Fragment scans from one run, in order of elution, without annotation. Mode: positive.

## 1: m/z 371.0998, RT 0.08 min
mz:91.0573 ab:198
mz:149.0446 ab:70
mz:200.8626 ab:168
mz:266.9994 ab:63
mz:268.9774 ab:86
mz:281.0503 ab:55
mz:285.0090 ab:1000
mz:299.0606 ab:70
mz:355.0698 ab:83

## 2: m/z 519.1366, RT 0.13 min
mz:93.9893 ab:349
mz:93.9926 ab:321
mz:104.0378 ab:343
mz:160.9771 ab:452
mz:212.1697 ab:391
mz:234.9379 ab:499
mz:246.0370 ab:1000
mz:252.2419 ab:435
mz:256.7193 ab:378
mz:315.7937 ab:449
mz:322.8630 ab:554
mz:491.0881 ab:663

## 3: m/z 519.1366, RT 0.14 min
mz:280.9442 ab:336
mz:380.9891 ab:160
mz:382.9997 ab:399
mz:458.8212 ab:484
mz:460.7843 ab:190
mz:474.1286 ab:147
mz:475.1626 ab:179
mz:483.5621 ab:140
mz:500.2112 ab:194
mz:501.1689 ab:695
mz:503.1127 ab:624
mz:507.2992 ab:1000
mz:508.0948 ab:157
mz:510.0378 ab:196

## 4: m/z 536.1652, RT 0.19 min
mz:149.0448 ab:448
mz:167.0553 ab:143
mz:221.0844 ab:96
mz:223.0635 ab:82
mz:239.0949 ab:62
mz:281.0510 ab:592
mz:299.0615 ab:1000
mz:341.0179 ab:73
mz:344.9764 ab:227
mz:359.0282 ab:153
mz:415.0361 ab:337

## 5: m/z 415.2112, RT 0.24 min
mz:91.0369 ab:43
mz:119.0126 ab:1000
mz:126.9365 ab:76
mz:132.9823 ab:49
mz:277.0547 ab:73
mz:279.0335 ab:88
mz:295.0652 ab:293
mz:397.2574 ab:183

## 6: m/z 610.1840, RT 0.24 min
mz:91.0575 ab:128
mz:149.0447 ab:336
mz:167.0554 ab:98
mz:221.0843 ab:423
mz:239.0948 ab:227
mz:268.9791 ab:64
mz:281.0509 ab:244
mz:285.0094 ab:1000
mz:299.0614 ab:382
mz:344.9760 ab:153
mz:355.0697 ab:734
mz:400.9844 ab:186
mz:415.0353 ab:61
mz:418.9954 ab:121

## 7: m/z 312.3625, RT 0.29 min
mz:183.0604 ab:212
mz:198.1918 ab:159
mz:239.0518 ab:138
mz:252.0853 ab:328
mz:253.0696 ab:274
mz:254.0134 ab:146
mz:267.2229 ab:370
mz:269.1679 ab:187
mz:270.1825 ab:243
mz:270.9265 ab:378
mz:276.2951 ab:194
mz:284.3513 ab:202
mz:294.0724 ab:1000
mz:295.0674 ab:595

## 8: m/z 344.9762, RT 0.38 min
mz:199.0300 ab:42
mz:233.0776 ab:46
mz:283.2646 ab:44
mz:299.2071 ab:42
mz:309.1756 ab:49
mz:326.1648 ab:207
mz:327.1376 ab:1000
mz:328.1837 ab:106
mz:328.9042 ab:66

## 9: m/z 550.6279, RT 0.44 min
mz:488.2785 ab:91
mz:489.2296 ab:70
mz:490.2716 ab:138
mz:491.3058 ab:112
mz:506.2235 ab:165
mz:507.2647 ab:160
mz:514.2507 ab:104
mz:515.2704 ab:152
mz:522.2816 ab:78
mz:532.2776 ab:984
mz:533.2678 ab:1000
mz:534.1752 ab:124
mz:541.5408 ab:249
mz:542.3997 ab:162

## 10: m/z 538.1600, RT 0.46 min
mz:283.0669 ab:101
mz:477.2238 ab:81
mz:493.2463 ab:77
mz:494.2986 ab:114
mz:502.3488 ab:85
mz:503.2498 ab:80
mz:505.1254 ab:320
mz:519.3117 ab:469
mz:520.2881 ab:816
mz:521.1909 ab:1000
mz:526.2412 ab:161
mz:526.8615 ab:145
mz:529.0292 ab:237
mz:529.8652 ab:120

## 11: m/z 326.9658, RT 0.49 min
mz:133.0440 ab:180
mz:177.0495 ab:127
mz:239.1160 ab:72
mz:251.0648 ab:777
mz:252.1774 ab:87
mz:267.1472 ab:74
mz:269.1625 ab:128
mz:280.1312 ab:118
mz:281.1974 ab:86
mz:283.1278 ab:80
mz:291.1324 ab:78
mz:308.1927 ab:1000
mz:309.1663 ab:940
mz:310.1436 ab:88

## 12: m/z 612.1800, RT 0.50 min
mz:133.0856 ab:165
mz:149.0451 ab:209
mz:221.0842 ab:269
mz:239.0949 ab:114
mz:285.0092 ab:314
mz:286.0108 ab:146
mz:287.0066 ab:234
mz:299.0615 ab:157
mz:301.0594 ab:153
mz:355.0697 ab:623
mz:356.0706 ab:381
mz:357.0675 ab:1000
mz:402.9804 ab:173
mz:444.3126 ab:123

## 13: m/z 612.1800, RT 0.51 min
mz:355.0160 ab:403
mz:356.0707 ab:208
mz:357.0404 ab:580
mz:559.3481 ab:155
mz:568.3017 ab:152
mz:576.4494 ab:143
mz:577.3111 ab:210
mz:593.3960 ab:538
mz:594.3292 ab:1000
mz:595.2482 ab:489
mz:600.0900 ab:148
mz:600.8231 ab:260
mz:602.1060 ab:170
mz:603.2120 ab:169

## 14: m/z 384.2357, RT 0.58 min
mz:322.2285 ab:60
mz:324.1334 ab:91
mz:327.2147 ab:49
mz:339.2236 ab:47
mz:340.1672 ab:100
mz:342.2747 ab:54
mz:348.2823 ab:144
mz:349.2673 ab:145
mz:356.2420 ab:99
mz:365.2665 ab:161
mz:366.2390 ab:1000
mz:367.1957 ab:495
mz:374.9579 ab:101
mz:375.8865 ab:85

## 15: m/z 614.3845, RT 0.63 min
mz:357.0673 ab:146
mz:358.0705 ab:92
mz:359.0985 ab:115
mz:554.3282 ab:71
mz:561.5881 ab:130
mz:570.2580 ab:69
mz:578.3999 ab:146
mz:579.3494 ab:208
mz:596.2911 ab:728
mz:597.4009 ab:1000
mz:601.5947 ab:169
mz:602.6831 ab:152
mz:605.7537 ab:369
mz:606.4078 ab:127

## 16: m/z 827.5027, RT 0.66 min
mz:628.6451 ab:551
mz:767.2629 ab:138
mz:768.5386 ab:137
mz:782.4866 ab:163
mz:783.2941 ab:149
mz:791.6147 ab:147
mz:792.7734 ab:158
mz:800.8286 ab:311
mz:806.2228 ab:176
mz:809.1984 ab:1000
mz:810.4242 ab:801
mz:816.5429 ab:421
mz:819.2901 ab:150
mz:827.4945 ab:925

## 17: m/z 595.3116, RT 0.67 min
mz:93.0574 ab:53
mz:108.0443 ab:1000
mz:188.1976 ab:44
mz:298.3482 ab:55
mz:370.3828 ab:43
mz:469.7322 ab:49
mz:487.0989 ab:67
mz:502.1039 ab:745
mz:559.1029 ab:50
mz:577.1559 ab:113
mz:578.1362 ab:820

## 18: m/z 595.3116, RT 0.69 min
mz:321.1047 ab:68
mz:459.6588 ab:64
mz:502.1233 ab:373
mz:503.2147 ab:146
mz:533.4291 ab:85
mz:535.1744 ab:84
mz:549.4596 ab:78
mz:551.2835 ab:86
mz:560.3837 ab:78
mz:576.7411 ab:97
mz:577.5085 ab:1000
mz:578.2433 ab:688
mz:586.2819 ab:192
mz:587.0317 ab:121

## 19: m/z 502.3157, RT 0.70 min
mz:95.0862 ab:57
mz:121.0284 ab:1000
mz:133.0856 ab:78
mz:333.0732 ab:110
mz:356.8276 ab:55
mz:361.2719 ab:121
mz:376.1861 ab:52
mz:395.0658 ab:172
mz:409.1056 ab:441
mz:474.1140 ab:81
mz:475.0935 ab:75
mz:485.1224 ab:196
mz:485.7422 ab:69

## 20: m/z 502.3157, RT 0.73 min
mz:361.1980 ab:368
mz:373.1939 ab:70
mz:415.1151 ab:243
mz:442.2989 ab:111
mz:458.1739 ab:173
mz:459.2922 ab:119
mz:467.2652 ab:99
mz:479.9203 ab:61
mz:483.6653 ab:153
mz:484.2776 ab:755
mz:485.3378 ab:1000
mz:493.0346 ab:219
mz:493.7681 ab:91
mz:494.3829 ab:75

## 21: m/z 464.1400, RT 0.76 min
mz:106.0588 ab:265
mz:109.1176 ab:254
mz:194.7682 ab:250
mz:241.8135 ab:709
mz:252.8606 ab:243
mz:254.9492 ab:290
mz:284.7915 ab:388
mz:338.6913 ab:305
mz:346.9525 ab:315
mz:395.6781 ab:298
mz:404.9396 ab:1000
mz:438.4146 ab:289
mz:446.9589 ab:272
mz:455.8605 ab:302

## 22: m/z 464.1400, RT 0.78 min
mz:402.2591 ab:64
mz:403.3569 ab:50
mz:404.1218 ab:65
mz:406.4410 ab:54
mz:420.1323 ab:84
mz:428.0787 ab:77
mz:429.2105 ab:116
mz:433.1954 ab:79
mz:445.3898 ab:172
mz:446.3128 ab:657
mz:447.1107 ab:1000
mz:448.8107 ab:52
mz:455.1150 ab:331
mz:455.9333 ab:140

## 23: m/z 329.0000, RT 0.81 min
mz:131.0844 ab:55
mz:171.0812 ab:53
mz:174.9791 ab:122
mz:176.8822 ab:57
mz:210.1232 ab:63
mz:215.1333 ab:105
mz:229.1899 ab:90
mz:250.9916 ab:471
mz:252.9807 ab:1000
mz:253.9382 ab:43
mz:255.1819 ab:44
mz:310.2010 ab:77
mz:311.2214 ab:916
mz:312.1772 ab:45

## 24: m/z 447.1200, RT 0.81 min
mz:119.0858 ab:122
mz:149.0231 ab:114
mz:149.0449 ab:276
mz:151.0419 ab:111
mz:164.9198 ab:79
mz:167.0552 ab:119
mz:326.9843 ab:90
mz:341.0165 ab:80
mz:343.0144 ab:550
mz:359.0243 ab:133
mz:360.0267 ab:167
mz:361.0260 ab:1000
mz:401.0460 ab:74
mz:429.1010 ab:97

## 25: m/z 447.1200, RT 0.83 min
mz:342.9714 ab:53
mz:428.4045 ab:43
mz:429.2287 ab:179
mz:430.2588 ab:110
mz:431.1086 ab:1000

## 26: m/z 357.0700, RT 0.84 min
mz:91.0574 ab:216
mz:106.9044 ab:138
mz:108.0443 ab:730
mz:263.0448 ab:107
mz:268.9943 ab:52
mz:270.9760 ab:43
mz:285.0099 ab:308
mz:286.0089 ab:227
mz:287.0065 ab:996
mz:347.8817 ab:71
mz:357.0669 ab:1000

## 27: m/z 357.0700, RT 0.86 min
mz:245.1414 ab:180
mz:254.3018 ab:101
mz:265.2468 ab:73
mz:267.1123 ab:157
mz:268.9852 ab:341
mz:283.2815 ab:132
mz:297.1995 ab:68
mz:311.2655 ab:95
mz:313.1083 ab:100
mz:321.2098 ab:75
mz:339.0766 ab:1000
mz:340.1107 ab:353
mz:341.0636 ab:160
mz:347.8150 ab:134

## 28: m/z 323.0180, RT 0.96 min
mz:98.9840 ab:16
mz:175.0022 ab:7
mz:214.0734 ab:17
mz:251.0334 ab:26
mz:295.0233 ab:43
mz:304.0235 ab:114
mz:305.0273 ab:34
mz:323.0180 ab:1000

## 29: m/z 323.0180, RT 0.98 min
mz:210.8048 ab:90
mz:213.0813 ab:66
mz:235.0902 ab:81
mz:249.1312 ab:65
mz:263.1134 ab:101
mz:279.0903 ab:78
mz:281.2126 ab:70
mz:287.1312 ab:136
mz:288.0050 ab:146
mz:295.1411 ab:88
mz:304.2444 ab:208
mz:305.1781 ab:1000
mz:306.1087 ab:244
mz:313.6892 ab:104

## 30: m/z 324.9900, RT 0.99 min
mz:135.1166 ab:8
mz:165.0886 ab:5
mz:191.9931 ab:11
mz:239.8123 ab:26
mz:241.8112 ab:7
mz:252.0353 ab:5
mz:263.0917 ab:12
mz:269.1300 ab:9
mz:296.0288 ab:6
mz:297.0091 ab:8
mz:307.1479 ab:5
mz:313.0022 ab:7
mz:324.9862 ab:1000

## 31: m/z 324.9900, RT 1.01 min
mz:171.1092 ab:42
mz:213.0690 ab:60
mz:255.1626 ab:87
mz:265.2379 ab:97
mz:269.1271 ab:103
mz:279.2592 ab:118
mz:281.0355 ab:73
mz:282.0695 ab:61
mz:289.2602 ab:107
mz:290.2192 ab:75
mz:297.1662 ab:52
mz:306.2381 ab:127
mz:307.2047 ab:1000
mz:308.1753 ab:184

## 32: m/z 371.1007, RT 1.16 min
mz:91.0574 ab:139
mz:133.0861 ab:52
mz:266.9979 ab:54
mz:268.2626 ab:70
mz:268.9777 ab:91
mz:285.0091 ab:1000
mz:299.0614 ab:63
mz:328.0804 ab:41
mz:355.0695 ab:374
mz:371.0963 ab:62

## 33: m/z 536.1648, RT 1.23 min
mz:149.0448 ab:393
mz:167.0553 ab:136
mz:221.0842 ab:103
mz:223.0633 ab:86
mz:239.0946 ab:51
mz:281.0509 ab:567
mz:299.0614 ab:1000
mz:341.0174 ab:65
mz:344.9762 ab:230
mz:359.0281 ab:146
mz:415.0362 ab:327
mz:520.9171 ab:50

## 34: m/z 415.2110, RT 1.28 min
mz:119.0248 ab:1000
mz:126.9721 ab:72
mz:133.0195 ab:55
mz:277.0878 ab:87
mz:295.1053 ab:246
mz:397.2539 ab:136

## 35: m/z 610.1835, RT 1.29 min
mz:91.0574 ab:132
mz:149.0447 ab:314
mz:167.0549 ab:102
mz:221.0841 ab:402
mz:239.0948 ab:212
mz:268.9777 ab:78
mz:281.0507 ab:227
mz:285.0092 ab:1000
mz:299.0612 ab:384
mz:344.9754 ab:149
mz:355.0695 ab:720
mz:400.9842 ab:187
mz:415.0359 ab:55
mz:418.9950 ab:153

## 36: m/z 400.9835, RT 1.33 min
mz:281.2622 ab:158
mz:283.2774 ab:564
mz:284.2205 ab:207
mz:299.1132 ab:301
mz:300.1589 ab:711
mz:301.2159 ab:272
mz:311.2623 ab:321
mz:357.0916 ab:153
mz:382.3354 ab:267
mz:383.2469 ab:1000
mz:384.1959 ab:308
mz:385.9632 ab:387
mz:392.0028 ab:128
mz:392.7206 ab:144

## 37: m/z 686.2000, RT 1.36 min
mz:309.3023 ab:103
mz:340.9908 ab:160
mz:343.0399 ab:66
mz:355.0143 ab:129
mz:357.1410 ab:141
mz:429.0780 ab:405
mz:430.1253 ab:282
mz:431.0731 ab:1000
mz:642.6163 ab:54
mz:651.3585 ab:87
mz:667.9050 ab:78
mz:668.6379 ab:313
mz:669.4891 ab:115
mz:674.3990 ab:591

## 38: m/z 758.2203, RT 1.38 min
mz:184.0445 ab:255
mz:221.0877 ab:87
mz:280.9939 ab:829
mz:341.1005 ab:262
mz:355.0978 ab:144
mz:415.0966 ab:95
mz:429.0367 ab:550
mz:503.1107 ab:1000
mz:596.2400 ab:109
mz:658.6124 ab:101
mz:739.6967 ab:195
mz:740.6580 ab:316
mz:741.4978 ab:145
mz:749.8308 ab:89

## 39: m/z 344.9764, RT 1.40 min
mz:120.9658 ab:292
mz:226.2171 ab:167
mz:233.0912 ab:154
mz:243.8145 ab:118
mz:268.9744 ab:129
mz:269.9732 ab:131
mz:283.2611 ab:208
mz:285.0089 ab:147
mz:313.2207 ab:163
mz:317.0926 ab:364
mz:326.0723 ab:852
mz:327.0724 ab:1000
mz:327.2288 ab:227
mz:344.9720 ab:666

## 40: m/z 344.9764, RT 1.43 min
mz:233.1041 ab:43
mz:309.1814 ab:69
mz:315.0191 ab:63
mz:326.0959 ab:131
mz:327.1194 ab:1000
mz:328.2159 ab:105
mz:328.9908 ab:69

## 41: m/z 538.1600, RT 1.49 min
mz:149.0447 ab:736
mz:167.0554 ab:290
mz:281.0508 ab:529
mz:282.0515 ab:247
mz:283.0481 ab:606
mz:299.0615 ab:870
mz:300.0620 ab:427
mz:301.0587 ab:1000
mz:346.9739 ab:334
mz:361.0255 ab:163
mz:417.0340 ab:626
mz:460.9504 ab:237
mz:521.9180 ab:347
mz:522.9155 ab:219

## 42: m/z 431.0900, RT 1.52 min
mz:98.9841 ab:618
mz:149.0445 ab:48
mz:208.9527 ab:164
mz:210.9499 ab:76
mz:311.2940 ab:211
mz:312.2975 ab:44
mz:343.0150 ab:65
mz:361.0252 ab:146
mz:395.0656 ab:47
mz:413.0758 ab:1000

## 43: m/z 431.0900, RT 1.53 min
mz:208.9088 ab:40
mz:311.2758 ab:203
mz:312.3236 ab:57
mz:318.8981 ab:246
mz:320.8909 ab:521
mz:342.0302 ab:47
mz:343.0038 ab:238
mz:413.0668 ab:1000
mz:414.1200 ab:62

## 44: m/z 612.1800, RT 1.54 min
mz:149.0447 ab:175
mz:221.0840 ab:312
mz:223.0809 ab:130
mz:239.0933 ab:207
mz:281.0475 ab:121
mz:285.0092 ab:287
mz:286.0103 ab:121
mz:287.0066 ab:258
mz:299.0608 ab:193
mz:301.0594 ab:147
mz:355.0688 ab:690
mz:356.0693 ab:317
mz:357.0667 ab:1000
mz:417.0340 ab:105

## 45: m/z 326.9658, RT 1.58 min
mz:98.9842 ab:796
mz:153.0698 ab:35
mz:174.9920 ab:175
mz:233.0351 ab:46
mz:239.8125 ab:110
mz:241.8112 ab:68
mz:285.0091 ab:37
mz:308.0618 ab:48
mz:326.9619 ab:1000

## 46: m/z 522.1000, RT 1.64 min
mz:108.0444 ab:94
mz:184.0731 ab:58
mz:462.9292 ab:37
mz:478.1065 ab:22
mz:504.0943 ab:370
mz:505.0984 ab:141
mz:522.1050 ab:1000

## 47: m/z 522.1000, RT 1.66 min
mz:184.1072 ab:193
mz:201.1747 ab:53
mz:337.3698 ab:59
mz:345.1920 ab:64
mz:462.2211 ab:57
mz:465.2913 ab:69
mz:477.1865 ab:171
mz:478.2065 ab:81
mz:487.4503 ab:68
mz:503.2734 ab:441
mz:504.3191 ab:1000
mz:505.2134 ab:818
mz:512.6211 ab:170
mz:513.4102 ab:95

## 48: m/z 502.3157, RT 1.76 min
mz:121.0288 ab:488
mz:189.2010 ab:196
mz:230.9152 ab:187
mz:246.9985 ab:167
mz:261.7735 ab:201
mz:395.0645 ab:430
mz:398.8019 ab:211
mz:409.1051 ab:357
mz:419.7096 ab:203
mz:437.8565 ab:212
mz:474.1115 ab:246
mz:485.1259 ab:1000
mz:490.8304 ab:256

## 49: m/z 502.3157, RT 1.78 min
mz:361.2764 ab:360
mz:373.2395 ab:85
mz:415.1026 ab:170
mz:439.4426 ab:97
mz:456.4158 ab:44
mz:458.4098 ab:65
mz:459.3088 ab:104
mz:466.0556 ab:96
mz:467.3357 ab:108
mz:479.9821 ab:92
mz:484.1297 ab:523
mz:485.3228 ab:1000
mz:490.4205 ab:99
mz:494.1562 ab:61

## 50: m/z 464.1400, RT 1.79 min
mz:152.8563 ab:184
mz:171.1319 ab:218
mz:200.0355 ab:201
mz:241.8129 ab:550
mz:274.9221 ab:192
mz:292.2668 ab:196
mz:404.9388 ab:1000
mz:446.0041 ab:259

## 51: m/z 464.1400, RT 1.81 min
mz:378.6708 ab:72
mz:404.2835 ab:67
mz:405.1215 ab:45
mz:415.3326 ab:67
mz:420.2517 ab:79
mz:428.3489 ab:157
mz:441.3908 ab:45
mz:442.1885 ab:76
mz:445.2731 ab:110
mz:446.2968 ab:912
mz:447.2475 ab:1000
mz:454.7021 ab:145
mz:455.3037 ab:400
mz:456.0376 ab:59

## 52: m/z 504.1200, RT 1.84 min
mz:108.0443 ab:562
mz:121.0284 ab:38
mz:395.0662 ab:52
mz:411.0605 ab:98
mz:475.0917 ab:23
mz:485.1262 ab:47
mz:486.1050 ab:43
mz:504.1217 ab:1000

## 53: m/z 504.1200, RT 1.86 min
mz:281.0810 ab:352
mz:282.0188 ab:399
mz:411.0780 ab:161
mz:415.1611 ab:201
mz:416.1207 ab:254
mz:443.1860 ab:160
mz:460.2377 ab:161
mz:469.1494 ab:510
mz:485.3519 ab:277
mz:486.2632 ab:853
mz:487.1530 ab:1000
mz:494.9514 ab:392
mz:495.7525 ab:462
mz:504.1264 ab:958

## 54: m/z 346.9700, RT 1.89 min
mz:108.0443 ab:1000
mz:109.0476 ab:60
mz:239.0807 ab:59
mz:254.0454 ab:56
mz:269.9775 ab:49
mz:329.0514 ab:215

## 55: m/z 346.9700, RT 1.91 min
mz:107.9855 ab:202
mz:239.1798 ab:73
mz:301.1978 ab:50
mz:303.0183 ab:53
mz:328.2418 ab:171
mz:329.1096 ab:1000
mz:330.1399 ab:88
mz:337.9816 ab:49

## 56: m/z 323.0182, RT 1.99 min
mz:98.9843 ab:13
mz:132.0475 ab:7
mz:175.0023 ab:10
mz:214.0733 ab:32
mz:223.0381 ab:29
mz:250.0500 ab:9
mz:251.0334 ab:118
mz:252.0412 ab:7
mz:276.8134 ab:10
mz:295.0233 ab:137
mz:296.0254 ab:13
mz:304.0234 ab:160
mz:305.0267 ab:57
mz:323.0182 ab:1000

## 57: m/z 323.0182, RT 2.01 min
mz:210.9982 ab:87
mz:249.2508 ab:51
mz:261.2609 ab:54
mz:263.1679 ab:65
mz:267.0846 ab:55
mz:279.2718 ab:67
mz:281.0112 ab:58
mz:282.0527 ab:42
mz:287.1759 ab:104
mz:288.0637 ab:125
mz:304.1875 ab:169
mz:305.1693 ab:1000
mz:306.0582 ab:347

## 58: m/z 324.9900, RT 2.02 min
mz:165.0886 ab:7
mz:239.8126 ab:12
mz:263.0926 ab:10
mz:269.1301 ab:8
mz:278.8111 ab:12
mz:281.1026 ab:7
mz:297.0095 ab:11
mz:307.0840 ab:7
mz:313.0035 ab:8
mz:324.9860 ab:1000

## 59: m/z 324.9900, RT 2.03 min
mz:195.0812 ab:51
mz:205.2334 ab:83
mz:211.0579 ab:44
mz:227.1500 ab:52
mz:253.0819 ab:56
mz:255.2514 ab:78
mz:265.2985 ab:45
mz:269.1969 ab:111
mz:272.1874 ab:57
mz:281.2531 ab:70
mz:289.3252 ab:184
mz:306.0765 ab:99
mz:307.1578 ab:1000
mz:308.1309 ab:239

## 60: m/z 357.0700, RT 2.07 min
mz:91.0574 ab:180
mz:106.9043 ab:134
mz:108.0442 ab:599
mz:109.0474 ab:54
mz:263.0439 ab:124
mz:268.9952 ab:41
mz:270.9749 ab:57
mz:285.0093 ab:301
mz:286.0102 ab:211
mz:287.0063 ab:1000
mz:306.7763 ab:61
mz:347.8846 ab:63
mz:357.0667 ab:792

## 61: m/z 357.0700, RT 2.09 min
mz:115.0492 ab:107
mz:245.2199 ab:278
mz:267.1718 ab:126
mz:268.0734 ab:146
mz:268.9531 ab:447
mz:311.0931 ab:133
mz:321.1645 ab:171
mz:325.1919 ab:114
mz:327.0590 ab:108
mz:339.1729 ab:1000
mz:340.1156 ab:457
mz:341.0860 ab:132
mz:347.7025 ab:110
mz:348.6714 ab:100

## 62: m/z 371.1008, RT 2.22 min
mz:91.0574 ab:121
mz:266.9990 ab:45
mz:268.2637 ab:63
mz:268.9781 ab:68
mz:285.0090 ab:1000
mz:299.0612 ab:44
mz:306.7781 ab:46
mz:355.0694 ab:401
mz:371.0990 ab:62

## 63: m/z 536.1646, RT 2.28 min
mz:149.0447 ab:433
mz:167.0552 ab:140
mz:221.0839 ab:82
mz:223.0635 ab:88
mz:239.0949 ab:55
mz:281.0507 ab:618
mz:299.0612 ab:1000
mz:341.0170 ab:78
mz:344.9759 ab:239
mz:359.0280 ab:154
mz:415.0356 ab:360
mz:520.9171 ab:59

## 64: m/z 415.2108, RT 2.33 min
mz:119.0378 ab:1000
mz:126.9955 ab:58
mz:133.0526 ab:52
mz:277.0822 ab:67
mz:295.0950 ab:246
mz:397.3015 ab:108

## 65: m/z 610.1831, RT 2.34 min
mz:91.0575 ab:136
mz:149.0446 ab:343
mz:167.0555 ab:99
mz:221.0840 ab:476
mz:239.0946 ab:296
mz:268.9775 ab:68
mz:281.0504 ab:238
mz:285.0092 ab:1000
mz:299.0612 ab:450
mz:344.9757 ab:164
mz:355.0696 ab:829
mz:400.9838 ab:229
mz:415.0354 ab:63
mz:418.9951 ab:159

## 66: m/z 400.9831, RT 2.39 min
mz:199.0305 ab:113
mz:255.1406 ab:107
mz:283.2433 ab:746
mz:299.2433 ab:341
mz:300.1851 ab:534
mz:301.1913 ab:248
mz:311.2713 ab:499
mz:357.1813 ab:267
mz:365.2955 ab:100
mz:382.3999 ab:464
mz:383.2250 ab:1000
mz:384.2356 ab:281
mz:385.9696 ab:493
mz:392.7390 ab:205

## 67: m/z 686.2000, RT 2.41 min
mz:341.1289 ab:214
mz:342.0805 ab:73
mz:342.9891 ab:111
mz:355.0873 ab:269
mz:357.0313 ab:158
mz:429.1683 ab:470
mz:430.1367 ab:375
mz:431.1433 ab:1000
mz:586.0906 ab:56
mz:651.5090 ab:77
mz:667.1559 ab:53
mz:668.3474 ab:253
mz:669.4317 ab:213
mz:674.3090 ab:420

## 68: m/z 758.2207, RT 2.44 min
mz:184.0748 ab:242
mz:280.9827 ab:1000
mz:298.8892 ab:82
mz:341.0536 ab:300
mz:355.1451 ab:187
mz:429.0977 ab:673
mz:503.1299 ab:759
mz:604.6721 ab:72
mz:670.0338 ab:68
mz:723.5455 ab:88
mz:736.6547 ab:99
mz:739.4022 ab:83
mz:740.5321 ab:161
mz:741.3795 ab:112

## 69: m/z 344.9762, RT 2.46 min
mz:120.9664 ab:223
mz:226.2159 ab:126
mz:233.0903 ab:197
mz:243.8127 ab:163
mz:257.8866 ab:115
mz:268.9789 ab:110
mz:269.9800 ab:127
mz:286.0119 ab:137
mz:313.2203 ab:150
mz:315.0003 ab:119
mz:317.0923 ab:324
mz:326.0725 ab:704
mz:327.0723 ab:1000
mz:327.2370 ab:172

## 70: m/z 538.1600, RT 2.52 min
mz:149.0447 ab:849
mz:151.0413 ab:239
mz:167.0551 ab:287
mz:281.0506 ab:607
mz:282.0507 ab:257
mz:283.0477 ab:584
mz:299.0613 ab:985
mz:300.0622 ab:369
mz:301.0587 ab:1000
mz:346.9738 ab:523
mz:361.0239 ab:196
mz:460.9523 ab:280
mz:521.9182 ab:458
mz:522.9146 ab:255

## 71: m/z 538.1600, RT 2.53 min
mz:280.9981 ab:91
mz:281.9322 ab:40
mz:283.0226 ab:119
mz:505.1295 ab:373
mz:519.5626 ab:64
mz:520.2211 ab:128
mz:521.1505 ab:1000

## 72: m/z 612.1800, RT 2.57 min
mz:149.0448 ab:184
mz:221.0839 ab:227
mz:223.0796 ab:114
mz:239.0950 ab:181
mz:283.0486 ab:114
mz:285.0094 ab:335
mz:286.0084 ab:135
mz:287.0070 ab:242
mz:299.0602 ab:143
mz:301.0599 ab:149
mz:355.0689 ab:679
mz:356.0696 ab:398
mz:357.0668 ab:1000
mz:417.0335 ab:150

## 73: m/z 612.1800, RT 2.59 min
mz:221.0994 ab:63
mz:281.0563 ab:49
mz:283.2005 ab:62
mz:355.0512 ab:564
mz:356.0452 ab:277
mz:357.0528 ab:1000
mz:373.0408 ab:58
mz:579.1412 ab:91
mz:594.4165 ab:112
mz:595.2260 ab:212
mz:596.1498 ab:46
mz:600.8970 ab:59

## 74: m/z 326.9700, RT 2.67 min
mz:98.9843 ab:1000
mz:174.9923 ab:255
mz:233.0360 ab:66
mz:239.8133 ab:72
mz:241.8124 ab:57
mz:267.2685 ab:46
mz:285.0092 ab:50
mz:308.0613 ab:76

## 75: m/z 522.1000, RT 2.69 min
mz:108.0443 ab:76
mz:478.1153 ab:16
mz:504.0941 ab:337
mz:505.0981 ab:91
mz:522.1052 ab:1000

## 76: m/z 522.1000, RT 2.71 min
mz:201.1114 ab:50
mz:503.2918 ab:234
mz:504.2269 ab:634
mz:505.1498 ab:1000
mz:506.1752 ab:61
mz:512.7615 ab:50

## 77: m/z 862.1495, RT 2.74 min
mz:718.5018 ab:58
mz:791.9613 ab:91
mz:809.2646 ab:359
mz:810.0790 ab:56
mz:818.5513 ab:79
mz:825.8566 ab:55
mz:827.0932 ab:867
mz:828.2104 ab:60
mz:833.9577 ab:97
mz:843.8531 ab:340
mz:844.9091 ab:1000
mz:845.8193 ab:154
mz:846.8828 ab:75
mz:851.9340 ab:145

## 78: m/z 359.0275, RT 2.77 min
mz:108.0443 ab:220
mz:108.9046 ab:61
mz:136.0389 ab:207
mz:224.0709 ab:117
mz:238.0496 ab:1000

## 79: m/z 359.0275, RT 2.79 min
mz:213.1577 ab:72
mz:224.1540 ab:101
mz:238.0022 ab:351
mz:256.2515 ab:59
mz:270.9381 ab:54
mz:299.0567 ab:45
mz:313.2329 ab:55
mz:315.1786 ab:61
mz:317.1583 ab:54
mz:327.0931 ab:117
mz:331.9267 ab:50
mz:341.0189 ab:1000
mz:342.0765 ab:202
mz:349.3362 ab:49

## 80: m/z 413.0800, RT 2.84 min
mz:171.0047 ab:13
mz:175.0030 ab:8
mz:189.0161 ab:23
mz:207.0656 ab:8
mz:301.1410 ab:91
mz:304.0236 ab:9
mz:323.0799 ab:8
mz:341.0917 ab:12
mz:373.0899 ab:14
mz:384.0500 ab:23
mz:385.0529 ab:17
mz:394.0822 ab:16
mz:395.0652 ab:92
mz:413.0757 ab:1000

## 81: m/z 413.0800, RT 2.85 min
mz:255.1317 ab:126
mz:267.1412 ab:107
mz:269.1790 ab:185
mz:273.3055 ab:105
mz:301.1125 ab:798
mz:313.2347 ab:162
mz:352.2885 ab:114
mz:367.3957 ab:115
mz:369.1886 ab:174
mz:370.1788 ab:101
mz:371.2017 ab:102
mz:394.2378 ab:158
mz:395.2195 ab:1000
mz:396.1040 ab:473

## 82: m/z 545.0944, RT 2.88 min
mz:413.2416 ab:91
mz:444.1436 ab:88
mz:485.3023 ab:98
mz:501.2504 ab:210
mz:503.2677 ab:122
mz:508.8107 ab:108
mz:509.6159 ab:101
mz:510.3506 ab:104
mz:522.5927 ab:147
mz:523.3072 ab:86
mz:526.4553 ab:414
mz:527.2561 ab:1000
mz:528.2083 ab:781
mz:535.5588 ab:154

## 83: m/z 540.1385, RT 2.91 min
mz:283.0677 ab:83
mz:285.1481 ab:44
mz:496.3380 ab:68
mz:504.1030 ab:51
mz:505.1738 ab:63
mz:507.2083 ab:207
mz:522.0648 ab:1000
mz:523.1558 ab:957
mz:523.8569 ab:42

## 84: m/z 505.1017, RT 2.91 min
mz:108.0442 ab:1000
mz:411.0618 ab:60
mz:412.0399 ab:75
mz:486.1052 ab:97
mz:505.1012 ab:636

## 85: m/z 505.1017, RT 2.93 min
mz:108.0327 ab:143
mz:281.1165 ab:105
mz:341.0868 ab:80
mz:343.0678 ab:90
mz:417.0896 ab:126
mz:458.5370 ab:91
mz:461.2874 ab:242
mz:470.3635 ab:87
mz:486.4187 ab:190
mz:487.3246 ab:1000
mz:488.3274 ab:314
mz:489.0681 ab:74
mz:495.3325 ab:79
mz:496.4688 ab:301

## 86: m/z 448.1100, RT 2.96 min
mz:344.0441 ab:60
mz:395.3200 ab:50
mz:403.3205 ab:44
mz:404.2094 ab:85
mz:412.2323 ab:41
mz:413.2973 ab:44
mz:429.3410 ab:224
mz:430.2763 ab:328
mz:431.1788 ab:293
mz:432.0968 ab:1000
mz:438.9131 ab:81
mz:439.9525 ab:69

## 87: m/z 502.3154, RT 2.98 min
mz:121.0282 ab:343
mz:162.8439 ab:121
mz:195.7735 ab:136
mz:196.8732 ab:161
mz:211.7921 ab:127
mz:264.8403 ab:150
mz:395.0641 ab:414
mz:400.9491 ab:137
mz:409.1020 ab:278
mz:465.9242 ab:137
mz:485.1236 ab:1000

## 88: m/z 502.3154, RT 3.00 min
mz:263.1171 ab:62
mz:281.0692 ab:60
mz:293.2166 ab:48
mz:361.3178 ab:401
mz:373.2867 ab:81
mz:415.1672 ab:102
mz:439.3031 ab:47
mz:458.2390 ab:199
mz:467.3823 ab:114
mz:480.0605 ab:67
mz:484.1416 ab:506
mz:485.2523 ab:1000
mz:492.8246 ab:67
mz:493.7610 ab:82

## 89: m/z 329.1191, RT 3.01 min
mz:98.9842 ab:294
mz:120.0475 ab:1000
mz:174.9923 ab:46
mz:210.0792 ab:943

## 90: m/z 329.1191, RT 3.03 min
mz:120.0831 ab:133
mz:174.9249 ab:52
mz:210.0453 ab:1000
mz:250.9513 ab:210
mz:252.9774 ab:370
mz:311.2117 ab:205

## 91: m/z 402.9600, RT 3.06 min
mz:108.0445 ab:15
mz:282.0397 ab:16
mz:283.2629 ab:257
mz:284.2660 ab:46
mz:328.9622 ab:11
mz:344.9752 ab:38
mz:345.9764 ab:26
mz:357.0923 ab:11
mz:358.0919 ab:13
mz:385.0818 ab:118
mz:386.9315 ab:145
mz:402.9571 ab:1000

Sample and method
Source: Homo sapiens
Instrument: LTQ Orbitrap Velos
Study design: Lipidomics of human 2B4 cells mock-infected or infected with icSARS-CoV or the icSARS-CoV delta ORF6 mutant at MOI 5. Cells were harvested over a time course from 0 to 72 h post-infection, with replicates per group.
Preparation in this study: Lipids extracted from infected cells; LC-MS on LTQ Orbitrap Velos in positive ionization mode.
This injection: material: cells; dose: MOI 5; method: lipidomics, positive ionization, LTQ Orbitrap Velos; treatment: icSARS-CoV delta ORF6 mutant infection; strain: 2B4; time: 24 h post-infection
Project: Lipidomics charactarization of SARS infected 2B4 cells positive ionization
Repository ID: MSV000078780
